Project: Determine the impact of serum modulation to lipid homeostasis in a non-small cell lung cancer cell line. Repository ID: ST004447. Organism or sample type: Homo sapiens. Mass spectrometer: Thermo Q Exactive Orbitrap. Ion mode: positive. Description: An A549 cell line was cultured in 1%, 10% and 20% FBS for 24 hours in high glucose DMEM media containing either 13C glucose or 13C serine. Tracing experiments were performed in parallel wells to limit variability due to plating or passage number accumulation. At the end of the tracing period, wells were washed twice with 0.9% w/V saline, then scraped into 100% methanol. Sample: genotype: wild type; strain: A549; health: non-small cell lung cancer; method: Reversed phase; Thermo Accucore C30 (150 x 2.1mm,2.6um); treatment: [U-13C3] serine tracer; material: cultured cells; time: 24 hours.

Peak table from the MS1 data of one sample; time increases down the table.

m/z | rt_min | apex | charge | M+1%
235.119 | 19.08 | 1.4e5 | - | -
606.626 | 19.08 | 1.2e5 | - | -
604.348 | 19.08 | 1.1e5 | - | -
283.121 | 19.08 | 1.0e5 | - | -
268.263 | 19.08 | 9.2e4 | - | -
587.540 | 19.09 | 2.4e5 | 1 | 39
828.666 | 19.09 | 1.8e5 | - | -
462.297 | 19.09 | 1.2e5 | - | -
701.575 | 19.09 | 1.0e5 | - | -
563.465 | 19.10 | 5.7e5 | 1 | 41
623.652 | 19.10 | 2.0e5 | - | -
465.216 | 19.10 | 9.3e4 | - | -
523.472 | 19.11 | 5.7e5 | 1 | 32
285.242 | 19.11 | 2.9e5 | - | -
605.622 | 19.11 | 2.0e5 | - | -
533.540 | 19.11 | 1.0e5 | - | -
1314.313 | 19.11 | 9.9e4 | - | -
357.066 | 19.11 | 9.1e4 | - | -
734.597 | 19.11 | 9.0e4 | - | -
700.572 | 19.12 | 1.9e5 | - | -
588.353 | 19.12 | 1.3e5 | - | -
847.640 | 19.12 | 1.2e5 | - | -
998.287 | 19.12 | 9.5e4 | - | -
698.255 | 19.13 | 7.2e5 | 1 | 59
339.289 | 19.13 | 4.2e5 | - | -
639.495 | 19.13 | 2.0e5 | 1 | 56
891.338 | 19.13 | 1.8e5 | - | -
990.657 | 19.13 | 1.2e5 | - | -
851.250 | 19.13 | 1.1e5 | - | -
292.133 | 19.13 | 1.1e5 | - | -
634.540 | 19.14 | 7.7e5 | 1 | 40
775.630 | 19.14 | 3.6e5 | - | -
790.514 | 19.14 | 3.4e5 | 1 | 43
801.648 | 19.14 | 3.0e5 | - | -
714.588 | 19.14 | 2.6e5 | - | -
484.282 | 19.14 | 1.9e5 | - | -
874.310 | 19.14 | 1.8e5 | - | -
1036.262 | 19.14 | 1.3e5 | - | -
806.569 | 19.14 | 1.1e5 | - | -
358.367 | 19.14 | 1.0e5 | - | -
549.488 | 19.15 | 7.4e5 | 1 | 39
313.273 | 19.15 | 5.3e5 | 1 | 19
590.483 | 19.15 | 3.5e5 | - | -
1114.353 | 19.15 | 3.3e5 | 1 | 89
678.544 | 19.15 | 3.1e5 | 1 | 45
392.292 | 19.15 | 2.7e5 | - | -
670.562 | 19.15 | 2.4e5 | 1 | 51
361.273 | 19.15 | 2.2e5 | - | -
371.326 | 19.15 | 1.8e5 | - | -
699.596 | 19.15 | 1.2e5 | - | -
716.200 | 19.15 | 1.2e5 | - | -
940.678 | 19.15 | 1.2e5 | - | -
684.577 | 19.15 | 1.1e5 | - | -
686.557 | 19.15 | 1.1e5 | - | -
852.249 | 19.15 | 1.1e5 | - | -
588.317 | 19.15 | 9.8e4 | - | -
294.315 | 19.15 | 8.9e4 | - | -
605.454 | 19.16 | 2.0e5 | - | -
240.232 | 19.16 | 1.2e5 | - | -
578.659 | 19.16 | 9.0e4 | - | -
311.258 | 19.17 | 3.3e5 | - | -
802.650 | 19.17 | 1.8e5 | - | -
842.602 | 19.17 | 1.3e5 | - | -
340.292 | 19.17 | 1.0e5 | - | -
730.575 | 19.18 | 4.3e5 | - | -
575.502 | 19.18 | 2.8e5 | 1 | 35
524.540 | 19.18 | 2.1e5 | - | -
804.588 | 19.18 | 1.5e5 | 1 | 67
450.233 | 19.18 | 9.7e4 | - | -
670.241 | 19.18 | 9.2e4 | - | -
615.496 | 19.19 | 5.8e5 | 1 | 40
665.511 | 19.19 | 4.0e5 | 1 | 48
643.529 | 19.19 | 1.5e5 | - | -
886.628 | 19.19 | 1.4e5 | - | -
563.541 | 19.19 | 1.3e5 | - | -
631.470 | 19.19 | 1.3e5 | - | -
867.658 | 19.19 | 1.3e5 | - | -
396.420 | 19.19 | 1.0e5 | - | -
535.502 | 19.19 | 9.2e4 | - | -
892.668 | 19.20 | 3.5e5 | - | -
784.560 | 19.20 | 2.6e5 | 1 | 45
691.526 | 19.20 | 1.5e5 | - | -
275.258 | 19.20 | 1.2e5 | - | -
600.468 | 19.20 | 1.1e5 | - | -
393.297 | 19.20 | 9.2e4 | - | -
731.580 | 19.21 | 2.3e5 | - | -
1130.291 | 19.21 | 2.0e5 | 1 | 99
785.624 | 19.21 | 1.9e5 | - | -
290.159 | 19.21 | 1.0e5 | - | -
818.224 | 19.22 | 2.9e5 | 3 | 110
456.441 | 19.22 | 1.1e5 | - | -
810.636 | 19.22 | 1.1e5 | - | -
329.211 | 19.22 | 1.1e5 | - | -
355.368 | 19.22 | 9.8e4 | - | -
686.571 | 19.23 | 4.4e5 | 1 | 47
819.226 | 19.23 | 2.1e5 | 1 | 61
750.733 | 19.23 | 1.2e5 | - | -
322.185 | 19.23 | 1.0e5 | - | -
809.622 | 19.23 | 9.7e4 | - | -
638.571 | 19.23 | 9.3e4 | - | -
848.514 | 19.23 | 9.3e4 | - | -
685.435 | 19.24 | 1.0e5 | - | -
250.038 | 19.24 | 9.1e4 | - | -
1132.292 | 19.25 | 2.3e5 | 1 | 56
819.569 | 19.25 | 1.5e5 | 1 | 75
241.101 | 19.25 | 1.1e5 | - | -
358.367 | 19.25 | 1.0e5 | - | -
522.204 | 19.25 | 9.9e4 | - | -
439.414 | 19.25 | 9.3e4 | - | -
893.671 | 19.25 | 9.1e4 | - | -
1100.274 | 19.25 | 9.0e4 | - | -
816.688 | 19.26 | 4.8e5 | 1 | 43
287.079 | 19.26 | 1.2e5 | - | -
849.656 | 19.26 | 1.2e5 | - | -
538.145 | 19.26 | 1.2e5 | - | -
645.273 | 19.26 | 1.0e5 | - | -
629.550 | 19.27 | 3.7e5 | 1 | 42
598.603 | 19.27 | 3.0e5 | - | -
767.632 | 19.27 | 2.2e5 | 1 | 50
655.566 | 19.27 | 1.5e5 | - | -
468.389 | 19.27 | 1.3e5 | - | -
620.585 | 19.27 | 1.2e5 | - | -
1295.362 | 19.27 | 8.8e4 | - | -
792.549 | 19.28 | 5.2e5 | 1 | 36
730.564 | 19.28 | 4.6e5 | - | -
912.645 | 19.28 | 1.4e5 | - | -
319.284 | 19.28 | 1.2e5 | - | -
679.430 | 19.28 | 1.2e5 | - | -
470.259 | 19.28 | 1.2e5 | - | -
512.379 | 19.28 | 9.9e4 | - | -
776.557 | 19.29 | 6.1e5 | 1 | 47
852.647 | 19.29 | 5.5e5 | 1 | 56
848.652 | 19.29 | 2.3e5 | - | -
798.539 | 19.29 | 1.9e5 | - | -
844.619 | 19.29 | 1.5e5 | - | -
793.702 | 19.29 | 1.5e5 | - | -
848.612 | 19.29 | 1.2e5 | - | -
807.634 | 19.30 | 5.2e5 | 1 | 36
566.551 | 19.30 | 4.2e5 | 1 | 51
766.611 | 19.30 | 3.3e5 | - | -
551.550 | 19.30 | 3.2e5 | - | -
600.520 | 19.30 | 2.2e5 | - | -
588.532 | 19.30 | 1.4e5 | - | -
613.555 | 19.30 | 2.9e5 | 1 | 57
763.415 | 19.30 | 1.6e5 | - | -
908.235 | 19.30 | 1.1e5 | - | -
832.620 | 19.30 | 1.0e5 | - | -
566.571 | 19.30 | 9.9e4 | - | -
301.179 | 19.30 | 9.0e4 | - | -
868.556 | 19.31 | 3.3e5 | - | -
548.540 | 19.31 | 3.3e5 | - | -
895.574 | 19.31 | 2.6e5 | - | -
853.590 | 19.31 | 1.3e5 | - | -
787.103 | 19.32 | 3.6e5 | - | -
869.558 | 19.32 | 3.0e5 | 1 | 31
846.637 | 19.32 | 2.8e5 | - | -
824.106 | 19.32 | 1.8e5 | - | -
552.553 | 19.32 | 1.3e5 | - | -
729.607 | 19.32 | 1.1e5 | - | -
852.249 | 19.32 | 1.0e5 | - | -
394.197 | 19.32 | 1.0e5 | - | -
800.555 | 19.33 | 4.4e5 | 1 | 46
916.678 | 19.33 | 3.1e5 | 1 | 52
1026.713 | 19.33 | 2.0e5 | 1 | 84
1193.912 | 19.33 | 1.6e5 | - | -
852.568 | 19.33 | 1.3e5 | - | -
322.174 | 19.33 | 1.1e5 | - | -
782.623 | 19.33 | 1.1e5 | - | -
604.348 | 19.33 | 9.9e4 | - | -
369.428 | 19.33 | 9.9e4 | - | -
799.605 | 19.34 | 6.6e5 | 2 | 109
878.585 | 19.34 | 5.2e5 | 1 | 44
798.090 | 19.34 | 2.4e5 | - | -
801.111 | 19.34 | 1.9e5 | - | -
778.230 | 19.34 | 1.4e5 | - | -
552.274 | 19.34 | 1.3e5 | - | -
804.488 | 19.34 | 1.2e5 | - | -
926.268 | 19.34 | 1.0e5 | - | -
811.098 | 19.35 | 4.9e5 | - | -
636.555 | 19.35 | 3.9e5 | 1 | 54
579.534 | 19.35 | 2.5e5 | - | -
852.587 | 19.35 | 2.4e5 | - | -
813.116 | 19.35 | 2.3e5 | - | -
742.536 | 19.35 | 1.8e5 | - | -
896.577 | 19.35 | 1.4e5 | - | -
698.360 | 19.35 | 1.3e5 | - | -
794.565 | 19.36 | 4.4e5 | 1 | 46
1094.869 | 19.36 | 1.5e5 | - | -
1193.407 | 19.36 | 1.3e5 | - | -
399.250 | 19.37 | 1.7e5 | - | -
1071.327 | 19.37 | 1.3e5 | - | -
551.631 | 19.37 | 1.2e5 | - | -
484.348 | 19.37 | 1.1e5 | - | -
689.197 | 19.37 | 1.0e5 | - | -
631.565 | 19.38 | 3.3e5 | 1 | 46
836.658 | 19.38 | 2.0e5 | - | -
730.573 | 19.38 | 1.4e5 | - | -
641.511 | 19.38 | 1.3e5 | - | -
878.662 | 19.38 | 1.1e5 | - | -
756.553 | 19.38 | 1.1e5 | - | -
